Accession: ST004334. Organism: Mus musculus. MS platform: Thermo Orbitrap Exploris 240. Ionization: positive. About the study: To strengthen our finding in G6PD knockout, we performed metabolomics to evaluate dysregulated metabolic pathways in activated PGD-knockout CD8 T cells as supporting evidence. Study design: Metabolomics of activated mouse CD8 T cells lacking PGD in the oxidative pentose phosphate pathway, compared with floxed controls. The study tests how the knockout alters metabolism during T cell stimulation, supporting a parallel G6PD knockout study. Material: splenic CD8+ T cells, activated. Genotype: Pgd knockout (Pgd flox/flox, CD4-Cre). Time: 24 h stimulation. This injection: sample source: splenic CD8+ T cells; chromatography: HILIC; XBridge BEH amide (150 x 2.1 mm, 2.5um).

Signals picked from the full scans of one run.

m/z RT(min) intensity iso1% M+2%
326.109 9.33 8.1e4 - -
227.659 9.33 6.4e4 - -
263.196 9.33 5.4e4 - -
132.107 9.33 4.6e4 - -
132.110 9.33 3.7e4 - -
455.205 9.33 3.4e4 31 36
176.066 9.35 4.7e5 - -
154.084 9.35 3.3e5 7 -
132.105 9.35 2.6e5 - -
170.058 9.35 7.3e4 - -
319.116 9.35 7.1e4 - -
180.038 9.35 5.1e4 - -
132.108 9.35 4.5e4 - -
303.135 9.35 4.0e4 - -
280.121 9.35 3.9e4 - -
346.306 9.35 3.3e4 - -
327.090 9.36 9.1e4 - -
422.195 9.36 8.9e4 - -
351.158 9.36 4.9e4 - -
135.101 9.36 3.9e4 - -
281.048 9.36 3.5e4 - -
392.287 9.38 5.6e4 - -
329.142 9.40 6.6e4 16 -
294.227 9.40 5.5e4 - -
192.102 9.40 5.4e4 - -
175.058 9.42 8.0e4 - -
244.079 9.42 7.2e4 - -
216.058 9.44 4.3e4 - -
194.022 9.48 2.9e5 5 -
150.061 9.48 5.7e4 - -
252.939 9.48 4.4e4 - -
162.009 9.50 1.4e5 - -
267.968 9.50 1.4e5 - -
250.941 9.50 5.1e4 - -
181.033 9.52 5.7e5 - -
158.154 9.52 5.4e5 9 -
269.966 9.52 1.3e5 - -
185.165 9.52 3.4e4 - -
216.171 9.54 1.8e5 - -
347.099 9.54 4.3e4 - -
